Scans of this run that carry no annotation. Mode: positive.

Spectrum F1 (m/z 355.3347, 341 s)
109.1000|0.34
113.0955|0.28
130.0501|1.00
147.0799|0.47
209.0774|0.29
219.1398|0.37
227.0846|0.31
228.2255|0.31
236.1087|0.29
238.1157|0.35
254.1510|0.28
265.2589|0.32
293.1509|0.33
295.2842|0.30
299.2021|0.32
312.2867|0.30
322.3060|0.76
353.2981|0.53

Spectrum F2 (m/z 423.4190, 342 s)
150.8551|0.07
191.0347|0.10
227.1624|0.09
250.0372|0.11
263.2338|0.09
264.2129|0.07
272.0428|0.11
288.9242|0.09
310.9879|0.09
320.2940|1.00
321.2998|0.34
362.1974|0.08
400.1467|0.08
403.2456|0.08
404.2132|0.11
409.2256|0.08
421.2057|0.10
421.2466|0.08

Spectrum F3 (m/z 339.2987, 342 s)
92.0598|0.32
104.1299|0.29
140.0029|0.34
145.8863|0.25
169.1263|0.31
176.1066|0.38
214.9533|0.34
223.1821|0.29
277.1771|0.27
279.1922|0.32
279.2282|0.29
282.2698|0.38
291.2628|0.34
299.1701|0.65
303.3016|0.30
337.1087|1.00
337.1912|0.26
337.2302|0.58

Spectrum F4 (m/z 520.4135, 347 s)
104.1074|0.58
115.0357|0.64
125.0964|0.58
132.0797|0.72
135.0810|0.63
184.0758|0.62
190.1224|0.64
213.1276|0.60
322.7508|0.63
376.1365|0.64
417.2548|0.59
437.3434|0.74
481.8990|0.85
486.1456|0.58
502.3232|0.86
517.0946|0.81
517.3176|1.00
517.3373|0.74

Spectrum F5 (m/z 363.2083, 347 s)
93.8767|0.40
132.9249|0.44
155.1104|0.60
173.1481|0.43
203.0669|0.36
228.0508|0.58
232.0742|0.72
244.8844|0.50
250.0841|0.47
303.1975|0.44
314.7572|0.46
319.2213|0.49
320.3814|0.51
335.7052|0.64
352.0812|0.43
361.1449|0.42
361.2357|0.53
363.2122|1.00

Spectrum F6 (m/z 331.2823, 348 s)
105.0699|0.23
148.0114|0.30
165.1617|0.25
188.1138|0.24
191.1335|0.21
205.8155|0.20
214.1136|0.21
233.1030|0.23
258.0772|0.21
267.0863|0.24
269.2427|0.22
271.2032|1.00
273.7914|0.20
286.1671|0.22
301.0943|0.23
313.0826|0.21
329.1680|0.20
329.2034|0.23

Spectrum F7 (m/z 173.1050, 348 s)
99.0458|1.00
155.1402|1.00
156.1034|0.83
158.0987|0.97
163.0942|0.78
165.0953|1.00
173.1062|0.22

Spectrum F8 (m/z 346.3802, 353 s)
102.0449|0.23
240.2391|0.25
284.2989|0.35
289.1516|0.38
289.2119|0.25
293.9384|0.26
298.0467|0.26
300.8566|0.24
302.1938|0.27
306.1345|0.46
309.0469|0.32
310.3085|0.92
312.3757|0.25
313.1605|0.25
315.1285|0.28
327.1995|0.25
328.3187|1.00
340.8039|0.36

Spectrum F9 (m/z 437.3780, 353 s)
165.0265|0.74
193.1253|0.67
213.1541|0.77
224.0005|0.93
232.1746|1.00
239.1393|0.67
251.1777|0.79
293.2087|0.72
299.1298|0.79
345.8479|0.80
357.1932|0.72
370.1866|0.72
371.1367|0.77
379.2580|0.69
427.3148|0.75
435.1454|0.74
435.2716|0.75
435.3738|0.74

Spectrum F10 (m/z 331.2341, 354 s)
99.0796|0.35
111.1192|0.39
118.9162|0.45
155.0364|0.42
178.1353|0.47
217.1295|0.34
223.1317|0.49
255.1926|0.41
257.1035|0.37
258.2630|0.35
289.1071|0.46
289.1530|1.00
290.1443|0.35
311.3145|0.41
313.1797|0.75
313.2768|0.45
314.1861|0.38
329.2076|0.35

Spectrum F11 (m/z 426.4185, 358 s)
95.0865|0.60
115.0357|0.47
124.9874|0.52
143.0353|0.47
181.7950|0.81
254.1380|0.73
307.2633|1.00
323.1908|0.69
326.1489|0.56
332.6570|0.54
376.7042|0.57
397.1745|0.53
408.2799|0.56
409.2938|0.53
409.7246|0.57
417.7103|0.68
419.2002|0.58
424.3454|0.58

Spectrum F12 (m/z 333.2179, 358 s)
134.0953|0.14
148.1204|0.15
173.8165|0.13
219.1749|0.13
219.2132|0.21
253.2113|1.00
253.8969|0.05
254.2163|0.20
259.1717|0.11
271.1637|0.12
289.1710|0.11
296.2351|0.12
313.1801|0.14
315.1918|0.15
329.3480|0.20
331.1090|0.15
331.1943|0.16
331.3444|0.18

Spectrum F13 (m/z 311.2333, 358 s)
108.8651|0.81
119.0854|0.89
147.1146|0.87
156.0611|0.70
157.0845|0.75
165.0800|0.83
195.9115|0.87
220.7656|0.81
245.1773|0.64
267.1872|0.64
270.1390|0.81
271.1375|0.74
291.2014|1.00
292.1897|0.85
293.1368|0.85
293.2050|0.83
296.3071|0.64
309.1340|0.75

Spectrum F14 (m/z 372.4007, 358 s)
98.0009|0.26
106.9839|0.25
123.1146|0.23
133.0283|0.32
167.1497|0.32
253.2128|1.00
255.2336|0.26
259.0724|0.24
262.2176|0.24
281.2387|0.30
285.0338|0.33
305.1027|0.32
326.2995|0.28
330.1248|0.25
336.3223|0.41
337.3249|0.39
369.8148|0.24
370.3274|0.52

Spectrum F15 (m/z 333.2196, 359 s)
167.1112|0.27
211.0933|0.39
233.2186|0.39
242.8895|0.38
243.1873|0.42
253.2133|1.00
254.2138|0.29
268.2976|0.26
277.1107|0.34
278.1319|0.26
280.0034|0.25
290.2481|0.34
295.1847|0.36
297.1813|0.19
303.2253|0.39
313.1836|0.69
314.1928|0.44
331.1945|0.37

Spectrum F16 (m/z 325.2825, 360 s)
96.9263|0.49
105.0640|0.37
146.1652|0.43
169.1987|0.65
177.0399|0.47
215.0261|0.55
233.0606|0.40
241.0786|0.42
251.0733|0.46
265.2554|0.47
271.2489|0.51
279.2381|0.37
285.2711|1.00
286.2865|0.79
291.7825|0.49
307.2560|0.46
319.2606|0.51
323.2267|0.40

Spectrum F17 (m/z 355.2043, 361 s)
207.1536|0.24
208.0826|0.31
224.0626|0.22
269.2482|0.40
296.2994|0.62
297.3125|0.30
313.1802|1.00
315.1805|0.21
315.1997|0.26
331.2020|0.37
331.3080|0.25
338.3471|0.40
339.3375|0.22
340.2634|0.29
342.3332|0.25
348.7212|0.27
353.1872|0.23
353.2620|0.48

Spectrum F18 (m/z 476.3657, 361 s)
146.0857|0.49
189.0866|0.65
227.1261|0.48
283.2613|0.91
318.2762|0.45
337.1907|0.65
343.3980|0.45
387.9524|0.47
392.1483|0.48
410.1675|0.82
416.2837|0.53
425.3048|0.55
428.1681|1.00
428.2153|0.69
431.7516|0.47
442.3118|0.68
469.7451|0.52
473.7517|0.67

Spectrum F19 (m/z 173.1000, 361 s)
109.1018|0.40
116.8613|0.38
132.0019|1.00
139.0719|0.41
148.0936|0.61
157.0595|0.65
160.0689|0.59
171.0153|0.41

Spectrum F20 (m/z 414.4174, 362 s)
123.0835|0.65
129.0939|0.64
183.1011|0.72
228.8748|0.66
232.1407|0.65
262.8202|0.66
265.1222|0.64
295.2627|1.00
296.2672|0.69
320.1426|0.62
325.1395|0.62
357.1436|0.70
369.7494|0.70
375.1759|0.62
378.2967|0.58
399.2310|0.61
412.2719|0.61
412.3121|0.62

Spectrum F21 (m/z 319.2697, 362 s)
106.0882|0.33
181.0523|0.29
193.1193|0.23
206.1495|0.23
234.1004|0.45
242.1145|0.33
256.2355|0.25
261.1775|0.24
279.1513|0.25
283.0414|0.24
301.2148|1.00
302.2215|0.33
309.2492|0.17
316.3230|0.29
316.9829|0.36
317.1304|0.35
317.2086|0.36
317.2899|0.27

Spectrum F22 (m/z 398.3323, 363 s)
81.0031|0.20
169.0226|0.16
171.0986|0.15
191.0674|0.18
256.2580|0.14
281.2465|0.42
287.1034|0.13
296.2948|1.00
297.2935|0.36
336.9641|0.15
339.2620|0.14
355.1532|0.15
356.1852|0.14
357.1727|0.14
358.1435|0.15
381.2323|0.15
396.1912|0.14
396.2902|0.14

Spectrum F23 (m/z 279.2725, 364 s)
93.0726|0.89
95.0821|0.70
109.1009|0.84
131.0824|0.82
133.0995|0.72
137.1311|1.00
149.1004|0.84
149.1320|0.67
151.1461|0.84
173.1246|0.82
174.1341|0.79
187.1463|0.75
207.0507|0.70
245.2241|0.88
256.0641|0.75
261.2129|0.68
265.2457|0.70
277.1302|0.84

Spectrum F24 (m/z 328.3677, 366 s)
85.0262|0.09
140.9840|0.09
163.1501|0.09
176.0958|0.08
232.0893|0.08
247.1097|0.07
266.2576|0.09
273.1924|0.07
280.2923|0.21
285.2796|0.18
286.2816|0.13
310.2405|0.07
310.3094|1.00
311.3132|0.23
312.3132|0.13
313.1917|0.09
326.2458|0.09
326.3429|0.08

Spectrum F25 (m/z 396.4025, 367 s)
193.1167|0.36
225.0288|0.47
234.2345|0.40
296.2868|0.86
297.3046|0.54
307.0626|0.40
307.2614|0.38
308.1760|0.45
309.3299|0.42
322.9045|0.36
323.6917|0.46
335.2970|0.37
335.3480|0.45
336.1794|0.38
357.1502|1.00
360.0453|0.37
377.2256|0.73
394.2016|0.50

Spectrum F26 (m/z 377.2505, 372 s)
122.8586|0.07
214.0380|0.10
219.2220|0.07
250.9440|0.08
254.9253|0.09
285.2724|0.08
294.0131|0.09
297.2401|1.00
298.2428|0.56
298.2808|0.08
317.1661|0.08
317.1962|0.07
318.1734|0.09
354.0743|0.08
358.1976|0.07
369.2678|0.11
375.2025|0.08
375.2803|0.08

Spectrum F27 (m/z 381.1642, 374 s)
109.0249|1.00
136.0309|0.71
147.1120|0.76
195.1740|0.75
226.0837|0.98
229.0736|0.86
233.9209|0.76
286.2814|0.86
291.1924|0.88
295.2528|0.78
319.1430|0.75
321.0227|0.76
329.1888|0.78
329.7559|0.76
339.2034|0.86
379.2108|0.92
379.2372|0.80
379.2648|0.88

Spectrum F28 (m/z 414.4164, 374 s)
132.1014|1.00
133.0947|0.67
153.0552|0.59
161.0876|0.80
193.7892|0.67
193.9554|0.63
203.0413|0.59
228.7755|0.61
288.0686|0.94
350.6972|0.63
368.6598|0.59
368.8509|0.80
372.1756|0.64
396.3616|0.61
397.2099|0.73
397.2812|0.69
412.2255|0.84
412.3561|0.71

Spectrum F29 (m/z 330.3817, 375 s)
103.0542|0.47
109.0997|0.42
115.0526|0.45
119.0834|1.00
149.0929|0.50
211.9409|0.42
237.2285|0.59
239.2402|0.67
250.2255|0.60
269.2759|0.64
273.7450|0.69
289.1943|0.42
312.3303|0.82
313.3288|0.44
314.3229|0.46
328.1952|0.44
328.3299|0.82
328.3546|0.51

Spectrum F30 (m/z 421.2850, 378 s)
149.0248|0.08
151.0797|0.06
215.0461|0.06
255.8535|0.08
266.2800|0.06
276.9711|0.06
297.7711|0.07
306.8949|0.06
317.1479|0.07
331.1664|0.08
338.2107|0.08
339.1702|0.06
341.2657|1.00
342.2696|0.15
361.3109|0.08
367.1366|0.07
401.2491|0.06
416.1250|0.06

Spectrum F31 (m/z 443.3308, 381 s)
115.0399|0.09
133.0862|0.08
134.0856|0.09
151.1092|0.08
166.1580|0.08
180.0791|0.08
191.1472|0.09
195.1241|0.19
257.2466|0.19
301.2785|0.08
363.2126|0.17
363.3114|1.00
364.3141|0.30
382.2744|0.09
383.1620|0.09
395.7636|0.09
425.2597|0.09
441.3349|0.08

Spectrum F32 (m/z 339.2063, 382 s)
156.0412|0.96
196.2095|1.00
226.2573|0.74
229.7579|0.50
244.9934|0.81
245.9131|0.94
246.1534|0.63
263.2238|0.28
263.9927|0.50
293.0720|0.39
295.1606|0.85
296.1700|0.76
308.2983|0.46
311.0963|0.78
313.2093|0.57
324.3198|0.94
325.6818|0.39
337.1111|0.65

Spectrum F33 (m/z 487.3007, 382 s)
121.9954|0.86
137.1543|0.66
142.9353|0.64
221.1323|0.78
222.9678|0.63
225.1153|0.59
228.1320|0.60
240.1586|0.77
241.9567|0.58
258.9922|0.75
284.2816|0.73
313.2727|0.93
345.2037|0.60
383.1521|1.00
424.1771|0.59
449.1744|0.64
468.2628|0.67
470.3018|0.62

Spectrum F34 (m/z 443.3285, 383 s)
133.0741|0.16
133.0902|0.21
195.1242|0.16
195.1518|0.16
196.1245|0.16
222.9203|0.17
223.0986|0.16
223.1342|0.15
253.1744|0.16
303.1488|0.16
306.0940|0.15
363.3089|1.00
364.3055|0.30
395.2097|0.16
401.1619|0.15
441.2660|0.17
441.3211|0.29
441.7755|0.18

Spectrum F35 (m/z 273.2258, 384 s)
115.0527|0.40
159.1136|0.38
160.1293|0.31
182.1089|0.78
198.1319|0.25
211.0960|0.31
213.1566|0.25
220.2277|0.27
225.1242|0.22
251.1992|0.39
253.1933|0.37
255.1666|0.32
257.1827|0.41
257.2466|0.18
258.2209|0.29
271.0717|0.30
271.1536|0.20
271.1897|1.00

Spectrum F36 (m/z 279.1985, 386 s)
83.0723|0.07
89.9960|0.12
103.0886|0.08
121.0289|0.11
143.9935|0.09
147.0903|0.09
148.9230|0.15
149.0230|1.00
150.0273|0.25
167.0312|0.09
181.1247|0.09
203.9696|0.09
205.0814|0.11
221.1204|0.10
229.1579|0.10
235.1704|0.11
237.0325|0.08
238.1613|0.09

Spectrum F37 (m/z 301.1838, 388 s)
193.0116|0.53
211.1307|0.61
212.2048|0.57
227.0662|0.74
238.1153|0.63
258.2487|0.63
281.0533|1.00
284.2045|0.51
285.2386|0.71
285.2722|0.33
290.7261|0.32
292.0305|0.56
298.3348|0.38
299.0639|0.53
299.3498|0.47

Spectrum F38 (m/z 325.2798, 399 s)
95.0838|0.49
123.1212|0.55
145.1205|0.43
237.1246|0.47
247.2475|0.43
252.9466|0.34
266.9530|0.40
267.1579|0.35
274.1011|0.53
277.0941|0.46
283.2594|0.50
285.2801|1.00
286.2774|0.51
287.1982|0.45
296.1838|0.35
303.2979|0.63
306.2613|0.46
322.7224|0.46

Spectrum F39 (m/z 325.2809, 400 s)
104.0649|0.49
125.1298|0.62
139.1143|0.61
163.1477|0.62
175.1565|0.65
179.1884|0.56
184.2016|0.53
186.2245|0.43
214.1865|0.56
237.2166|0.47
267.2709|0.68
275.2620|0.50
284.7014|0.57
285.2783|1.00
286.2726|0.50
303.1629|0.44
323.1479|0.53
323.2589|0.47

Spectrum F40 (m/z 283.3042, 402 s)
103.0725|0.94
109.0977|0.87
126.0955|0.62
135.1158|0.71
139.0626|0.65
187.0101|0.81
193.1168|0.73
196.9658|0.87
239.1328|0.63
240.0415|0.48
240.1457|1.00
247.2350|0.75
265.2567|0.56
267.1707|0.81
281.1634|0.71

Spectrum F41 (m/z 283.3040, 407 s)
97.1027|0.73
103.0685|0.47
135.8825|0.36
151.0042|0.57
191.0538|0.45
193.1223|0.40
220.1009|0.63
224.9334|0.51
225.1871|0.48
240.2665|1.00
241.0940|0.26
243.2245|0.34
244.0352|0.41
265.2489|0.35

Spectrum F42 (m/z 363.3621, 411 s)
107.0690|0.34
117.1367|0.35
134.0906|0.28
160.8099|0.34
172.8862|0.31
177.1097|0.31
178.1163|0.35
195.1214|1.00
214.2212|0.36
221.0759|0.29
250.0965|0.31
275.3079|0.33
278.1315|0.29
281.2446|0.86
282.2552|0.28
297.2460|0.32
309.2212|0.28
361.3564|0.92

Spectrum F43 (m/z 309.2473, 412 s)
127.0425|0.67
148.8988|0.70
209.1001|0.61
217.8276|0.52
219.9090|0.83
221.1058|0.46
234.7801|0.52
249.0593|0.52
251.1269|0.52
265.9590|0.74
267.1904|0.78
289.2082|1.00
291.1607|0.57
294.0370|0.80
309.2435|0.50

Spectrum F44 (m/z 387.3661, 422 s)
107.0703|0.30
109.1040|0.35
131.0732|0.27
136.9679|0.30
173.1193|0.32
179.0712|0.34
187.0210|0.27
189.0211|0.29
235.1461|0.27
239.2414|1.00
259.1204|0.32
274.1604|0.27
329.1700|0.59
350.3379|0.53
369.1531|0.31
370.2282|0.33
385.1733|0.33
385.2978|0.80

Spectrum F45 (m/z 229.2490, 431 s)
103.0865|1.00
117.0957|0.92
118.1013|0.36
123.1121|0.80
125.1340|0.82
142.0870|0.36
155.0482|0.74
169.0767|0.94
173.1557|0.78
191.1717|0.64
197.1050|0.56
208.1455|0.44
209.0681|0.70
209.1573|0.92

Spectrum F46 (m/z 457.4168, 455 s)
122.0632|0.21
134.0926|0.21
177.1108|0.32
205.1987|0.16
220.8212|0.16
221.2235|0.20
247.0372|0.16
250.9244|0.18
271.1563|0.21
279.3137|0.21
283.2596|0.89
284.2749|0.18
323.2220|0.18
348.9248|0.21
428.0702|0.16
432.4662|0.16
450.2240|0.18
455.3317|1.00

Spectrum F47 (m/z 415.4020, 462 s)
131.0666|0.36
137.1306|0.32
148.1154|0.43
192.0948|0.32
237.9801|0.41
246.1440|0.34
253.2217|0.36
255.2333|0.39
267.2650|0.99
312.9310|0.44
317.2332|0.37
336.4091|0.36
353.3218|0.41
361.3641|0.42
386.1358|0.36
395.3717|0.32
413.2644|0.38
413.3302|1.00

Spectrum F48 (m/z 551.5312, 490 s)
107.0847|0.22
123.1168|0.21
133.0853|0.78
135.1019|0.26
177.1102|0.54
221.1357|0.37
270.2928|0.22
313.3092|0.44
327.2019|0.32
357.3386|0.29
358.3370|0.52
495.3148|0.36
517.3345|1.00
517.8352|0.39
518.8362|0.22
547.8245|0.22
548.3797|0.33
549.3890|0.43

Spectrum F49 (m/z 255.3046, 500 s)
87.9462|0.75
183.9799|0.94
191.0178|0.76
198.1178|0.78
201.1148|0.67
216.1360|1.00
219.2099|0.67
225.1390|0.98
226.1433|0.96
235.1427|0.94
239.0033|0.57
250.2790|0.10

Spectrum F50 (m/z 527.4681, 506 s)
132.9297|0.39
226.9435|0.46
227.7386|0.43
243.1210|0.42
341.3056|0.57
391.2050|0.40
428.2900|0.43
461.3732|0.44
487.2744|0.47
491.3813|0.40
506.1577|0.37
515.5984|0.41
524.3561|0.50
524.4823|0.38
524.8604|0.78
525.2197|0.70
525.2842|1.00
525.3560|0.93

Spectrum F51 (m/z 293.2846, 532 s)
142.1203|0.05
160.1327|1.00
160.1796|0.04
161.1254|0.07
161.1456|0.10
179.8467|0.09
181.0924|0.08
226.9461|0.08
273.2152|0.10
291.1287|0.10

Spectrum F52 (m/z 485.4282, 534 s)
93.9847|0.58
111.9490|0.86
187.0943|0.56
229.1368|1.00
230.9840|0.74
235.1795|0.70
285.2721|0.75
315.0007|0.82
324.9888|0.60
354.9095|0.72
381.3333|0.77
398.0907|0.58
425.3622|0.58
442.1587|0.93
473.8772|0.58
474.9521|0.86
483.3395|0.70
483.3916|0.65

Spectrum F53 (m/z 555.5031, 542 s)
195.0880|0.74
199.1727|0.78
216.9271|1.00
227.1624|0.67
261.2036|0.81
287.9643|0.76
341.3402|0.64
354.6589|0.64
375.8860|0.67
388.2116|0.64
398.9613|0.72
412.3674|0.66
465.3096|0.95
468.8404|0.97
470.2289|0.69
494.2969|0.67
553.2222|0.69
553.7418|0.67

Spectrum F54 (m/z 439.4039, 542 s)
202.1805|0.20
233.1640|0.26
240.9396|0.40
267.1548|0.25
298.6720|0.23
300.9875|0.28
315.0047|0.42
320.3033|0.46
368.7596|0.30
377.0829|0.30
396.9724|0.40
401.2779|0.34
409.5033|0.23
415.1563|0.36
416.1259|0.33
419.8892|0.24
437.2365|1.00
437.3854|0.54

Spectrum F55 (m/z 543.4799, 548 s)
109.1080|0.46
117.0915|0.42
135.0023|0.30
209.0280|0.30
210.0015|0.35
225.2555|0.38
268.9691|0.34
270.9760|1.00
271.9766|0.30
336.9287|0.38
396.7379|0.34
406.9560|0.67
415.7762|0.34
458.9471|0.37
486.3383|0.39
507.5008|0.38
507.8102|0.32
537.7451|0.34

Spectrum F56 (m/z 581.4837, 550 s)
257.0106|0.49
280.2832|0.48
346.8585|0.49
359.0342|0.52
396.3738|0.82
406.9782|0.51
430.9294|0.59
446.8959|0.57
449.8914|0.53
473.2758|0.49
481.3555|1.00
501.3205|0.51
546.8724|0.89
559.3373|0.56
578.4382|0.49
578.6749|0.50
579.3528|0.76
579.4028|0.80

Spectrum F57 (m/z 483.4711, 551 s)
120.9032|0.31
136.0053|0.31
213.1275|0.36
220.1774|0.40
270.3251|0.37
306.1112|0.37
344.9410|0.30
388.2422|0.34
391.7122|0.50
411.1553|0.32
441.2966|0.32
442.3218|0.53
455.9090|0.38
472.8640|0.41
480.3317|0.43
481.2580|1.00
481.3265|0.36
481.5442|0.34

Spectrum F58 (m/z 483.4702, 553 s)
228.1346|0.46
230.1166|0.57
243.2923|0.43
252.8385|0.43
301.2216|0.51
304.1019|0.48
370.9937|0.41
382.0639|0.53
407.3910|0.47
444.3075|0.50
480.2616|0.51
480.8330|0.55
481.2599|1.00
481.3350|0.42
481.3942|0.48
481.5521|0.73
481.8153|0.48
483.4645|0.60

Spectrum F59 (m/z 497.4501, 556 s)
159.9108|0.43
175.7901|0.49
189.0899|0.41
226.9543|1.00
227.1298|0.58
227.9012|0.52
285.1252|0.40
315.0017|0.42
349.2464|0.49
359.0275|0.43
362.9189|0.43
411.1487|0.40
451.3703|0.53
459.0005|0.44
494.5737|0.62
494.8067|0.47
495.2545|0.46
495.5910|0.43

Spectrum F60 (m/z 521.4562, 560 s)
155.1876|0.87
163.0691|0.67
165.0112|0.79
203.9957|0.75
207.1369|0.70
270.9796|0.73
314.9992|0.75
317.0037|0.64
342.9749|0.64
396.1130|0.67
443.5041|0.86
469.9318|0.65
473.0774|0.67
486.7875|0.64
518.8484|1.00
519.3594|0.83
519.4017|1.00
519.5694|0.68

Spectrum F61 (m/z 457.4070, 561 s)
119.9950|0.31
120.9692|0.54
134.1025|0.41
137.0125|0.47
161.1259|0.29
233.0899|0.42
273.0450|0.38
278.7167|0.28
292.0992|0.36
345.2188|1.00
346.2188|0.73
347.2224|0.32
354.2285|0.39
393.3574|0.29
420.4160|0.28
454.2124|0.92
455.2945|0.30
455.3456|0.78

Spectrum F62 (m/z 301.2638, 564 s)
118.0390|0.09
139.9512|0.74
172.8082|0.78
174.0818|1.00
182.9104|0.83
185.0454|0.81
203.1098|0.72
213.0816|0.72
213.1484|0.83
231.0864|0.83
232.1383|0.19
232.9060|0.91
239.0532|0.11
252.8773|0.26
258.2535|0.52
264.0450|0.44
286.1743|0.72

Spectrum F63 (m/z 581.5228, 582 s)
164.9239|0.37
270.9806|1.00
272.8083|0.41
307.9426|0.36
309.9958|0.44
380.9536|0.59
382.1741|0.34
445.9601|0.36
481.1707|0.44
484.9846|0.39
497.2484|0.40
508.2691|0.42
536.9670|0.43
578.8577|0.37
579.2744|0.34
579.3877|0.34
579.4275|0.59
579.8892|0.68

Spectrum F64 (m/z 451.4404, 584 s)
135.0030|0.35
160.7980|0.33
173.0781|0.49
174.0376|0.44
178.9973|0.46
245.0007|0.53
247.0576|0.35
270.9780|0.41
315.0058|1.00
321.3773|0.51
337.1703|0.32
367.3368|0.35
381.3069|0.49
383.3273|0.44
407.3250|0.43
409.3362|0.33
448.2869|0.42
449.2013|0.61

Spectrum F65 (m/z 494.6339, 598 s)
159.8931|0.45
199.1926|0.44
226.9524|1.00
242.2830|0.67
243.2963|0.47
268.3012|0.66
270.3145|0.87
271.3205|0.57
276.8561|0.50
278.9659|0.45
290.9168|0.50
298.3561|0.52
430.9137|0.47
441.0977|0.50
460.2930|0.49
474.2728|0.47
474.4028|0.49
492.7966|0.49

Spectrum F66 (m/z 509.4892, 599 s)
135.0004|0.35
142.9356|0.34
164.9857|0.33
226.9498|0.38
268.3013|0.36
270.3096|0.43
270.9784|0.38
289.0463|0.36
358.7823|0.37
383.1124|0.32
467.3853|0.55
476.3075|0.33
480.9571|0.37
507.2076|0.35
507.3298|1.00
507.4127|0.35
507.8029|0.61
507.8650|0.33

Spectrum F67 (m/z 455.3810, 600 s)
133.0836|0.13
238.8042|0.16
241.2428|0.15
284.3260|0.16
318.9803|0.16
323.1485|0.13
324.3301|0.15
329.2222|0.13
372.2380|0.14
412.1256|0.14
436.3546|0.14
445.8037|0.13
452.2867|0.15
452.3653|0.22
452.5165|1.00
453.2210|0.14
453.4706|0.15
453.5205|0.98

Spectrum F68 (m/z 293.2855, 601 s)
102.8688|0.11
135.8596|0.14
140.0361|0.10
141.0623|0.05
142.1279|0.15
158.9643|0.12
160.1332|1.00
161.1386|0.30
219.2077|0.10
226.9528|0.11
274.2103|0.19
290.8931|0.13

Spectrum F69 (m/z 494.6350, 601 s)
142.1706|0.28
155.9769|0.55
158.9685|0.85
225.1368|0.66
226.9499|0.62
240.2640|1.00
243.2808|0.74
270.3129|0.85
289.1580|0.92
362.9344|0.85
397.2386|0.09
407.9430|0.62
431.3476|0.94

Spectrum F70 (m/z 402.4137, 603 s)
95.0820|0.67
116.0669|0.92
128.0743|1.00
131.0870|0.94
153.0901|0.76
162.9776|0.57
209.1206|0.69
219.0014|0.86
277.2071|0.76
282.8647|0.75
291.9222|1.00
296.2904|0.75
297.2949|0.76
311.2970|0.86
383.1667|0.73
400.3023|0.82
400.3500|0.80
400.3825|0.75

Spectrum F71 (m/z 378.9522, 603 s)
114.8929|0.78
269.1428|0.80
314.2144|0.71
336.2749|1.00
376.1140|0.89
377.1297|0.67

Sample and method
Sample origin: Homo sapiens
Acquired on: maXis
Clinical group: healthy
Method: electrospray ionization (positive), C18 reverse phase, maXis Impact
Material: skin swab
Extract: ethanol-water (1:1)
Title: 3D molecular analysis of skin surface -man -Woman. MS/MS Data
